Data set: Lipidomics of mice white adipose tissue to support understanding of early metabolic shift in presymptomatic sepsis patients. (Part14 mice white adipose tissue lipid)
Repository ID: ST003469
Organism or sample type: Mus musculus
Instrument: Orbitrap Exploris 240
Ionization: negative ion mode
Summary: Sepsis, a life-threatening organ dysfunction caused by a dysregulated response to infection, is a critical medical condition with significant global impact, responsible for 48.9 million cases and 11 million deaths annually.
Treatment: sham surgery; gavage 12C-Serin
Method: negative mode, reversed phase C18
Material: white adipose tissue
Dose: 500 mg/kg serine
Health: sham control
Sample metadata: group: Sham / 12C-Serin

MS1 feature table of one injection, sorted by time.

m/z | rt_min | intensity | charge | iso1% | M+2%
446.905 | 4.84 | 6.3e4 | - | - | -
936.091 | 4.85 | 8.8e4 | - | - | -
232.764 | 4.88 | 1.0e5 | - | - | -
704.026 | 4.89 | 1.1e5 | 1 | 64 | 92
695.130 | 4.89 | 9.9e4 | 1 | 59 | 43
714.055 | 4.89 | 8.1e4 | 1 | 47 | 67
965.990 | 4.95 | 6.8e4 | 1 | 44 | -
903.980 | 4.96 | 3.4e5 | 1 | 70 | -
934.065 | 4.96 | 1.7e5 | 1 | 80 | 60
938.089 | 4.96 | 1.7e5 | 1 | 76 | 88
857.131 | 4.96 | 1.4e5 | 1 | 76 | 48
877.113 | 4.96 | 1.4e5 | 1 | 69 | 67
693.495 | 4.96 | 1.2e5 | 1 | 42 | -
930.061 | 4.97 | 1.2e5 | 1 | 62 | 54
779.115 | 4.97 | 1.1e5 | 1 | 71 | 99
912.016 | 4.97 | 9.2e4 | 1 | 75 | -
806.135 | 4.97 | 7.2e4 | 1 | 80 | 60
937.014 | 4.97 | 6.3e4 | 1 | 55 | 90
949.120 | 4.97 | 6.2e4 | - | - | -
818.066 | 4.98 | 6.8e4 | 1 | 61 | 103
566.443 | 5.04 | 9.6e4 | 1 | 31 | -
217.866 | 5.14 | 2.9e5 | - | - | -
221.889 | 5.14 | 1.5e5 | - | - | -
230.843 | 5.14 | 6.6e4 | - | - | -
221.842 | 5.17 | 4.4e5 | - | - | -
712.058 | 5.17 | 1.3e5 | 1 | 49 | -
444.105 | 5.17 | 1.0e5 | 1 | 24 | -
788.073 | 5.17 | 1.0e5 | 1 | 61 | 69
728.034 | 5.17 | 6.8e4 | - | - | -
563.129 | 5.17 | 6.6e4 | - | - | -
265.850 | 5.17 | 6.2e4 | - | - | -
769.148 | 5.17 | 6.0e4 | 1 | 57 | -
756.005 | 5.18 | 1.1e5 | 1 | 55 | 34
223.839 | 5.18 | 9.8e4 | - | - | -
718.081 | 5.18 | 6.7e4 | - | - | -
693.997 | 5.19 | 4.4e5 | 1 | 49 | -
728.107 | 5.19 | 3.8e5 | 1 | 51 | 68
718.046 | 5.19 | 3.5e5 | 1 | 28 | 12
667.135 | 5.19 | 2.9e5 | 1 | 59 | 41
764.036 | 5.19 | 1.8e5 | 1 | 55 | 63
231.917 | 5.19 | 1.7e5 | - | - | -
738.135 | 5.19 | 1.5e5 | 1 | 68 | 44
263.889 | 5.19 | 1.5e5 | - | - | -
720.078 | 5.19 | 1.4e5 | 1 | 66 | 47
702.030 | 5.19 | 1.2e5 | 1 | 65 | -
201.802 | 5.19 | 1.0e5 | - | - | -
494.106 | 5.19 | 9.7e4 | - | - | -
754.008 | 5.19 | 9.7e4 | 1 | 63 | -
242.898 | 5.19 | 9.2e4 | - | - | -
203.074 | 5.19 | 8.6e4 | - | - | -
729.030 | 5.19 | 8.4e4 | 1 | 42 | -
709.181 | 5.19 | 8.2e4 | 1 | 47 | -
228.846 | 5.19 | 7.8e4 | - | - | -
719.080 | 5.19 | 6.5e4 | - | - | -
727.032 | 5.20 | 1.4e5 | - | - | -
409.311 | 5.20 | 1.0e5 | 1 | 27 | -
914.009 | 5.20 | 7.2e4 | - | - | -
203.082 | 5.20 | 6.8e4 | - | - | -
782.041 | 5.20 | 5.9e4 | 1 | 77 | -
261.892 | 5.24 | 2.3e5 | - | - | -
446.102 | 5.25 | 9.0e4 | - | - | -
840.009 | 5.28 | 1.7e5 | 1 | 52 | 54
303.939 | 5.29 | 1.9e5 | - | - | -
838.011 | 5.29 | 1.5e5 | 1 | 84 | -
829.979 | 5.29 | 8.0e4 | 1 | 47 | 50
850.037 | 5.29 | 7.3e4 | 1 | 44 | -
829.114 | 5.29 | 6.3e4 | 1 | 43 | -
827.982 | 5.29 | 6.2e4 | 1 | 80 | -
255.770 | 5.30 | 6.9e4 | - | - | -
586.820 | 5.30 | 6.7e4 | - | - | -
755.114 | 5.30 | 6.6e4 | - | - | -
201.071 | 5.31 | 9.3e4 | - | - | -
903.115 | 5.31 | 8.2e4 | 1 | 75 | -
928.014 | 5.31 | 6.6e4 | - | - | -
905.048 | 5.31 | 6.0e4 | - | - | -
203.087 | 5.33 | 2.6e5 | - | - | -
893.086 | 5.33 | 1.8e5 | - | - | -
831.113 | 5.33 | 1.4e5 | 1 | 56 | -
835.033 | 5.33 | 1.1e5 | 1 | 49 | -
946.020 | 5.33 | 1.0e5 | - | - | -
891.008 | 5.33 | 9.9e4 | 1 | 77 | 102
901.037 | 5.33 | 9.8e4 | 1 | 62 | 55
824.544 | 5.33 | 9.1e4 | - | - | -
259.934 | 5.33 | 8.3e4 | - | - | -
895.018 | 5.33 | 7.6e4 | - | - | -
310.858 | 5.33 | 6.3e4 | - | - | -
876.039 | 5.34 | 1.8e5 | 1 | 83 | -
790.144 | 5.34 | 1.3e5 | 1 | 73 | -
203.074 | 5.34 | 1.2e5 | - | - | -
815.141 | 5.34 | 1.1e5 | 1 | 55 | 39
834.034 | 5.34 | 1.1e5 | - | - | -
802.122 | 5.34 | 1.0e5 | 1 | 59 | 50
833.035 | 5.34 | 9.3e4 | - | - | -
902.112 | 5.34 | 8.6e4 | - | - | -
218.817 | 5.34 | 8.5e4 | - | - | -
905.977 | 5.34 | 6.6e4 | - | - | -
789.145 | 5.35 | 1.6e5 | - | - | -
866.007 | 5.35 | 1.1e5 | 1 | 73 | -
220.814 | 5.35 | 9.8e4 | - | - | -
252.997 | 5.35 | 7.2e4 | - | - | -
929.014 | 5.35 | 7.0e4 | 1 | 64 | -
618.786 | 5.35 | 6.3e4 | - | - | -
279.233 | 5.35 | 6.2e4 | - | - | -
209.834 | 5.36 | 2.5e5 | - | - | -
244.895 | 5.37 | 7.7e4 | - | - | -
219.892 | 5.38 | 1.6e5 | - | - | -
492.109 | 5.38 | 1.2e5 | - | - | -
745.549 | 5.38 | 9.2e4 | 1 | 64 | -
283.856 | 5.38 | 6.4e4 | - | - | -
771.517 | 5.41 | 6.1e4 | 1 | 47 | -
845.076 | 5.45 | 9.3e4 | 1 | 81 | 96
846.154 | 5.45 | 8.1e4 | 1 | 69 | 75
835.047 | 5.45 | 6.5e4 | 1 | 42 | 85
804.106 | 5.45 | 6.1e4 | 1 | 75 | -
1028.049 | 5.46 | 1.8e5 | 1 | 86 | 97
820.073 | 5.46 | 1.1e5 | 1 | 62 | -
1018.020 | 5.46 | 1.1e5 | 1 | 72 | 108
1007.148 | 5.46 | 1.0e5 | 1 | 91 | -
785.180 | 5.46 | 9.5e4 | 1 | 61 | 42
830.102 | 5.46 | 7.5e4 | - | - | -
1440.301 | 5.46 | 5.9e4 | 1 | 74 | 73
893.155 | 5.47 | 2.7e5 | 1 | 77 | 74
1009.132 | 5.47 | 8.8e4 | 1 | 84 | 77
956.151 | 5.47 | 8.6e4 | 1 | 90 | 72
884.051 | 5.47 | 8.4e4 | 1 | 63 | -
803.105 | 5.47 | 6.5e4 | - | - | -
931.129 | 5.47 | 6.1e4 | 1 | 60 | 50
842.127 | 5.50 | 4.9e5 | 1 | 70 | 53
221.025 | 5.50 | 4.1e5 | 1 | 13 | -
205.988 | 5.50 | 3.5e5 | - | - | -
231.932 | 5.50 | 3.0e5 | - | - | -
227.894 | 5.50 | 2.0e5 | - | - | -
421.227 | 5.50 | 1.9e5 | - | - | -
892.086 | 5.50 | 1.8e5 | - | - | -
313.968 | 5.50 | 1.7e5 | - | - | -
262.858 | 5.50 | 1.7e5 | - | - | -
241.946 | 5.50 | 1.6e5 | - | - | -
514.836 | 5.50 | 1.6e5 | - | - | -
512.166 | 5.50 | 1.5e5 | 1 | 24 | -
304.869 | 5.50 | 1.5e5 | - | - | -
894.085 | 5.50 | 1.4e5 | - | - | -
420.841 | 5.50 | 1.2e5 | - | - | -
856.180 | 5.50 | 1.2e5 | 1 | 44 | 47
1038.078 | 5.50 | 1.2e5 | 1 | 81 | 61
323.997 | 5.50 | 1.1e5 | - | - | -
239.903 | 5.50 | 1.1e5 | - | - | -
233.930 | 5.50 | 1.1e5 | - | - | -
456.131 | 5.50 | 9.5e4 | - | - | -
390.872 | 5.50 | 8.9e4 | - | - | -
203.074 | 5.50 | 8.8e4 | - | - | -
454.134 | 5.50 | 8.5e4 | - | - | -
342.825 | 5.50 | 8.3e4 | - | - | -
203.082 | 5.50 | 7.8e4 | - | - | -
361.889 | 5.50 | 7.7e4 | - | - | -
315.965 | 5.50 | 7.7e4 | - | - | -
303.913 | 5.50 | 7.4e4 | - | - | -
522.195 | 5.50 | 7.4e4 | - | - | -
281.950 | 5.50 | 7.2e4 | - | - | -
340.203 | 5.50 | 6.9e4 | - | - | -
293.179 | 5.50 | 6.7e4 | - | - | -
381.858 | 5.50 | 6.2e4 | - | - | -
215.868 | 5.51 | 4.4e5 | - | - | -
229.874 | 5.51 | 1.8e5 | - | - | -
271.921 | 5.51 | 1.1e5 | - | - | -
204.974 | 5.51 | 1.1e5 | - | - | -
231.871 | 5.51 | 7.4e4 | - | - | -
307.936 | 5.51 | 6.9e4 | - | - | -
322.887 | 5.51 | 6.5e4 | - | - | -
219.863 | 5.51 | 6.0e4 | - | - | -
888.061 | 5.58 | 3.4e5 | 1 | 68 | 60
806.135 | 5.58 | 1.2e5 | 1 | 76 | 66
876.037 | 5.58 | 6.0e4 | 1 | 75 | -
857.131 | 5.59 | 1.8e5 | 1 | 62 | -
779.115 | 5.59 | 1.3e5 | 1 | 73 | 99
339.916 | 5.59 | 8.8e4 | - | - | -
893.087 | 5.59 | 8.4e4 | - | - | -
234.761 | 5.60 | 7.8e4 | - | - | -
212.911 | 5.62 | 8.5e4 | - | - | -
227.796 | 5.62 | 6.2e4 | - | - | -
225.799 | 5.62 | 6.0e4 | - | - | -
1018.021 | 5.69 | 9.5e4 | - | - | -
1028.048 | 5.70 | 2.4e5 | 1 | 84 | 106
893.155 | 5.70 | 2.2e5 | 1 | 76 | 70
1020.018 | 5.70 | 1.4e5 | 1 | 65 | 59
1039.079 | 5.70 | 7.6e4 | 1 | 93 | 47
1009.125 | 5.71 | 1.2e5 | 1 | 73 | 74
1019.021 | 5.72 | 8.4e4 | - | - | -
883.533 | 5.76 | 6.7e4 | 1 | 39 | -
616.224 | 5.76 | 6.2e4 | - | - | -
416.074 | 5.77 | 7.8e4 | - | - | -
838.011 | 5.78 | 3.5e5 | 1 | 61 | 104
848.040 | 5.78 | 1.8e5 | 1 | 67 | 92
829.980 | 5.78 | 1.3e5 | 1 | 54 | 58
829.115 | 5.79 | 2.3e5 | 1 | 63 | 50
760.492 | 5.79 | 2.0e5 | 1 | 47 | 13
827.982 | 5.79 | 8.7e4 | 1 | 72 | -
870.001 | 5.79 | 7.9e4 | - | - | -
863.163 | 5.80 | 7.2e4 | 1 | 61 | 74
275.824 | 5.81 | 8.0e4 | - | - | -
944.019 | 5.81 | 6.7e4 | 1 | 67 | 65
929.132 | 5.86 | 6.5e4 | 1 | 89 | -
1007.148 | 5.87 | 9.3e4 | 1 | 98 | -
956.151 | 5.87 | 7.1e4 | - | - | -
1030.047 | 5.88 | 4.6e5 | 1 | 72 | 44
893.155 | 5.88 | 4.3e5 | 1 | 88 | 74
1028.049 | 5.88 | 4.1e5 | 1 | 89 | -
1020.018 | 5.88 | 2.5e5 | 1 | 80 | 57
1009.124 | 5.88 | 2.2e5 | 1 | 84 | 78
1018.020 | 5.88 | 2.0e5 | 1 | 79 | -
1038.077 | 5.88 | 1.3e5 | 1 | 82 | 92
957.151 | 5.88 | 7.8e4 | 1 | 71 | -
803.104 | 5.89 | 1.7e5 | 1 | 76 | 65
273.827 | 5.89 | 7.8e4 | - | - | -
931.129 | 5.89 | 7.2e4 | 1 | 62 | 55
778.044 | 5.91 | 3.9e5 | 1 | 61 | 98
769.148 | 5.91 | 2.1e5 | 1 | 69 | 50
770.013 | 5.91 | 1.6e5 | 1 | 48 | 58
768.016 | 5.91 | 1.1e5 | - | - | -
769.017 | 5.91 | 9.2e4 | - | - | -
788.073 | 5.92 | 2.1e5 | 1 | 48 | 73
562.184 | 5.98 | 9.6e4 | 1 | 37 | 94
572.212 | 5.98 | 9.5e4 | 1 | 33 | 51
299.866 | 5.99 | 9.6e4 | - | - | -
894.083 | 5.99 | 6.3e4 | 1 | 80 | -
418.071 | 6.00 | 7.9e4 | - | - | -
867.009 | 6.00 | 5.9e4 | - | - | -
857.131 | 6.01 | 4.9e5 | 1 | 75 | -
806.135 | 6.01 | 1.9e5 | 1 | 70 | 54
223.886 | 6.01 | 5.8e4 | - | - | -
779.115 | 6.02 | 2.8e5 | 1 | 79 | 99
888.060 | 6.02 | 2.2e5 | 1 | 61 | 64
502.138 | 6.02 | 1.7e5 | - | - | -
349.944 | 6.02 | 9.2e4 | - | - | -
259.816 | 6.02 | 7.8e4 | - | - | -
905.977 | 6.02 | 7.7e4 | 1 | 67 | 56
892.084 | 6.02 | 6.1e4 | - | - | -
893.008 | 6.02 | 5.8e4 | - | - | -
229.920 | 6.03 | 2.4e5 | - | - | -
305.936 | 6.03 | 1.3e5 | - | - | -
893.086 | 6.03 | 6.2e4 | - | - | -
255.822 | 6.04 | 1.8e5 | - | - | -
800.544 | 6.06 | 3.7e5 | 1 | 51 | -
504.135 | 6.06 | 1.2e5 | - | - | -
297.869 | 6.06 | 9.6e4 | - | - | -
695.510 | 6.07 | 8.2e4 | 1 | 56 | -
257.819 | 6.08 | 1.7e5 | - | - | -
220.845 | 6.09 | 6.2e4 | - | - | -
341.913 | 6.11 | 8.5e4 | - | - | -
248.960 | 6.11 | 6.8e4 | - | - | -
878.125 | 6.11 | 6.2e4 | - | - | -
864.070 | 6.12 | 3.9e5 | 1 | 63 | 83
845.146 | 6.12 | 3.9e5 | 1 | 79 | 53
817.151 | 6.12 | 7.0e4 | 1 | 64 | -
494.244 | 6.12 | 6.8e4 | - | - | -
503.140 | 6.12 | 6.1e4 | - | - | -
846.011 | 6.13 | 2.0e5 | 1 | 60 | 50
746.169 | 6.13 | 2.0e5 | 1 | 70 | 51
844.014 | 6.13 | 1.5e5 | - | - | -
874.100 | 6.13 | 1.2e5 | - | - | -
721.146 | 6.13 | 1.2e5 | 1 | 70 | -
801.163 | 6.13 | 6.2e4 | - | - | -
719.148 | 6.14 | 1.7e5 | - | - | -
828.562 | 6.15 | 2.8e5 | 1 | 49 | -
305.917 | 6.15 | 8.6e4 | - | - | -
720.149 | 6.16 | 1.4e5 | - | - | -
786.507 | 6.16 | 1.3e5 | - | - | -
201.071 | 6.16 | 1.3e5 | - | - | -
595.121 | 6.16 | 9.0e4 | - | - | -
611.132 | 6.18 | 3.3e5 | 1 | 58 | 59
850.559 | 6.18 | 2.1e5 | 1 | 55 | -
919.183 | 6.18 | 1.6e5 | 1 | 89 | 93
576.863 | 6.18 | 1.2e5 | - | - | -
227.494 | 6.18 | 1.2e5 | - | - | -
993.186 | 6.18 | 1.1e5 | - | - | -
963.588 | 6.18 | 8.7e4 | - | - | -
377.272 | 6.18 | 8.1e4 | - | - | -
310.870 | 6.18 | 7.9e4 | - | - | -
1017.086 | 6.19 | 4.5e5 | - | - | -
981.077 | 6.19 | 4.4e5 | 1 | 62 | 67
1036.089 | 6.19 | 2.2e5 | 1 | 52 | 53
1015.166 | 6.19 | 1.9e5 | - | - | -
989.209 | 6.19 | 1.7e5 | 1 | 84 | -
502.859 | 6.19 | 1.7e5 | - | - | -
922.106 | 6.19 | 1.4e5 | 1 | 85 | 79
992.107 | 6.19 | 1.3e5 | 1 | 66 | -
1017.160 | 6.19 | 1.2e5 | - | - | -
1102.178 | 6.19 | 1.2e5 | - | - | -
592.836 | 6.19 | 7.8e4 | - | - | -
979.075 | 6.20 | 3.9e5 | - | - | -
225.025 | 6.20 | 3.5e5 | - | - | -
203.074 | 6.20 | 2.6e5 | - | - | -
931.134 | 6.20 | 1.8e5 | - | - | -
1012.108 | 6.20 | 1.7e5 | - | - | -
902.215 | 6.20 | 1.7e5 | - | - | -
960.137 | 6.20 | 1.3e5 | - | - | -
921.105 | 6.20 | 1.3e5 | - | - | -
655.158 | 6.20 | 9.6e4 | - | - | -
644.850 | 6.20 | 6.6e4 | - | - | -
387.097 | 6.21 | 4.3e5 | 1 | 23 | 21
954.077 | 6.21 | 3.8e5 | 1 | 86 | -
297.047 | 6.21 | 3.4e5 | - | - | -
992.187 | 6.21 | 2.6e5 | - | - | -
1026.113 | 6.21 | 2.5e5 | 1 | 103 | 83
991.190 | 6.21 | 2.0e5 | - | - | -
989.108 | 6.21 | 1.9e5 | 1 | 89 | 109
1044.120 | 6.21 | 1.5e5 | 1 | 65 | -
997.159 | 6.21 | 1.3e5 | 1 | 68 | 98
446.905 | 6.21 | 1.1e5 | - | - | -
967.039 | 6.21 | 1.1e5 | - | - | -
913.193 | 6.21 | 9.8e4 | - | - | -
1058.133 | 6.21 | 9.6e4 | - | - | -
618.787 | 6.21 | 9.3e4 | - | - | -
736.492 | 6.22 | 3.5e5 | 1 | 50 | -
945.203 | 6.22 | 3.5e5 | 1 | 80 | -
965.111 | 6.22 | 2.5e5 | - | - | -
985.088 | 6.22 | 1.8e5 | - | - | -
1011.112 | 6.22 | 1.5e5 | - | - | -
1003.086 | 6.22 | 1.5e5 | 1 | 92 | -
893.155 | 6.22 | 1.5e5 | 1 | 86 | 92
1010.112 | 6.22 | 1.4e5 | - | - | -
933.132 | 6.22 | 1.1e5 | - | - | -
1021.083 | 6.22 | 1.1e5 | - | - | -
586.820 | 6.22 | 7.1e4 | - | - | -
1016.085 | 6.23 | 4.3e5 | - | - | -
980.075 | 6.23 | 3.3e5 | - | - | -
964.109 | 6.23 | 2.2e5 | - | - | -
932.134 | 6.23 | 1.1e5 | - | - | -
963.190 | 6.23 | 9.6e4 | - | - | -
557.815 | 6.23 | 8.2e4 | - | - | -
486.881 | 6.23 | 6.5e4 | - | - | -
570.846 | 6.24 | 1.9e5 | - | - | -
1060.131 | 6.24 | 9.8e4 | - | - | -
632.816 | 6.24 | 8.3e4 | - | - | -
804.196 | 6.24 | 6.4e4 | 1 | 82 | -
473.851 | 6.24 | 6.2e4 | - | - | -
1034.091 | 6.25 | 2.2e5 | 1 | 71 | -
1002.083 | 6.25 | 1.6e5 | - | - | -
964.060 | 6.25 | 1.5e5 | - | - | -
1016.161 | 6.25 | 1.3e5 | - | - | -
984.083 | 6.25 | 1.2e5 | - | - | -
482.812 | 6.26 | 8.9e4 | - | - | -
316.887 | 6.26 | 6.2e4 | - | - | -
586.970 | 6.27 | 7.0e4 | 2 | 90 | -
769.148 | 6.30 | 8.4e4 | 1 | 76 | -
780.042 | 6.31 | 1.6e5 | 1 | 44 | 45
778.044 | 6.31 | 1.3e5 | 1 | 60 | -
232.764 | 6.31 | 9.5e4 | - | - | -
788.074 | 6.31 | 8.4e4 | 1 | 77 | -
219.892 | 6.33 | 1.5e5 | - | - | -
554.869 | 6.33 | 7.2e4 | - | - | -
770.013 | 6.33 | 6.2e4 | - | - | -
755.174 | 6.34 | 1.1e5 | 1 | 67 | 53
841.071 | 6.34 | 9.9e4 | 1 | 77 | -
887.054 | 6.34 | 7.4e4 | - | - | -
878.077 | 6.34 | 7.2e4 | - | - | -
790.071 | 6.34 | 6.8e4 | - | - | -
831.043 | 6.35 | 2.5e5 | 1 | 58 | 74
611.132 | 6.35 | 1.4e5 | 1 | 50 | 38
834.115 | 6.35 | 1.3e5 | 1 | 36 | 25
835.046 | 6.35 | 9.2e4 | 1 | 48 | 81
774.144 | 6.35 | 7.7e4 | - | - | -
339.916 | 6.35 | 7.3e4 | - | - | -
503.140 | 6.35 | 6.5e4 | - | - | -
644.787 | 6.35 | 6.1e4 | - | - | -
813.193 | 6.35 | 6.1e4 | - | - | -
418.894 | 6.35 | 6.1e4 | - | - | -
607.328 | 6.35 | 6.0e4 | - | - | -
816.070 | 6.36 | 2.0e5 | 1 | 68 | -
806.041 | 6.36 | 2.0e5 | 1 | 81 | -
521.082 | 6.36 | 2.0e5 | 1 | 53 | 31
846.010 | 6.36 | 1.6e5 | 1 | 63 | 57
844.014 | 6.36 | 1.3e5 | 1 | 64 | -
346.018 | 6.36 | 7.5e4 | - | - | -
868.047 | 6.36 | 7.5e4 | 1 | 71 | 97
259.816 | 6.36 | 6.8e4 | - | - | -
857.057 | 6.36 | 6.4e4 | - | - | -
773.069 | 6.36 | 6.3e4 | - | - | -
283.856 | 6.36 | 6.0e4 | - | - | -
742.155 | 6.36 | 6.0e4 | - | - | -
819.154 | 6.37 | 1.3e5 | 1 | 68 | -
771.146 | 6.37 | 1.2e5 | 1 | 71 | 65
886.053 | 6.37 | 1.2e5 | - | - | -
946.019 | 6.37 | 1.2e5 | 1 | 58 | -
832.119 | 6.37 | 1.1e5 | 1 | 77 | -
888.052 | 6.37 | 9.0e4 | 1 | 69 | -
855.051 | 6.37 | 6.1e4 | - | - | -
461.116 | 6.37 | 5.9e4 | - | - | -
942.022 | 6.38 | 1.7e5 | 1 | 79 | 107
305.936 | 6.38 | 1.4e5 | 1 | 26 | -
201.802 | 6.38 | 1.1e5 | - | - | -
952.051 | 6.39 | 3.3e5 | 1 | 79 | 95
303.939 | 6.39 | 1.8e5 | - | - | -
933.126 | 6.39 | 1.7e5 | 1 | 75 | 60
964.074 | 6.39 | 9.7e4 | 1 | 58 | -
817.157 | 6.40 | 1.6e5 | - | - | -
727.108 | 6.40 | 1.2e5 | 1 | 71 | -
753.541 | 6.40 | 1.1e5 | 1 | 49 | -
893.155 | 6.40 | 8.8e4 | - | - | -
1028.048 | 6.40 | 8.4e4 | 1 | 68 | 104
895.154 | 6.40 | 7.7e4 | 1 | 45 | -
